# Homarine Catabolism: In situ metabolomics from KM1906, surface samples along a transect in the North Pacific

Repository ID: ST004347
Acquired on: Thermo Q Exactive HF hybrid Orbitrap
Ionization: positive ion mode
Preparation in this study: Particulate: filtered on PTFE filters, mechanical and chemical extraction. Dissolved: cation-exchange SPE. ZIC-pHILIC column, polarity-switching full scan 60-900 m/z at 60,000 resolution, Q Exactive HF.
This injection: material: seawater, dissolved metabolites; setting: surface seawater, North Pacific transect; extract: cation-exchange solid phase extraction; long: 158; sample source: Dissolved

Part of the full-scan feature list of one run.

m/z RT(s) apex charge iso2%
340.268 1275 1.6e4 - -
202.144 1275 1.6e4 - -
185.941 1275 1.5e4 - -
346.882 1275 1.5e4 - -
86.097 1276 2.2e4 - -
128.093 1277 1.4e4 - -
151.112 1278 1.7e4 - -
227.249 1279 2.0e4 - -
93.045 1281 1.5e4 - -
120.072 1281 1.4e4 - -
84.045 1282 1.9e4 - -
233.122 1282 1.6e4 - -
177.976 1282 1.5e4 - -
163.033 1284 2.1e4 - -
482.837 1284 1.8e4 - -
258.916 1284 1.7e4 - -
298.910 1284 1.6e4 - -
462.147 1285 2.0e4 - -
124.041 1286 2.9e4 - -
232.114 1286 2.3e4 - -
187.945 1286 1.5e4 - -
334.090 1287 1.8e4 - -
104.107 1287 1.5e4 - -
346.882 1288 1.5e4 - -
182.027 1289 1.5e4 - -
139.112 1289 1.5e4 - -
195.975 1290 1.9e4 - -
72.045 1290 1.8e4 - -
274.994 1292 2.0e4 - -
136.076 1292 1.8e4 - -
336.860 1293 1.7e4 - -
111.081 1295 1.6e4 - -
209.154 1295 1.5e4 - -
111.039 1296 2.3e4 - -
522.825 1296 2.0e4 - -
119.062 1298 1.5e4 - -
334.865 1298 1.5e4 - -
103.051 1299 1.9e4 - -
202.144 1299 1.8e4 - -
544.806 1299 1.5e4 - -
352.922 1300 1.7e4 - -
299.943 1300 1.5e4 - -
378.875 1300 1.5e4 - -
502.880 1303 2.0e4 - -
234.116 1303 1.8e4 - -
440.876 1303 1.6e4 - -
136.950 1304 7.8e4 - -
171.102 1304 1.7e4 - -
355.368 1307 1.8e4 - -
157.086 1308 1.9e4 - -
238.898 1308 1.5e4 - -
419.893 1308 1.6e4 - -
232.114 1309 1.7e4 - -
482.837 1311 1.4e4 - -
252.916 1312 1.8e4 - -
424.865 1313 1.6e4 - -
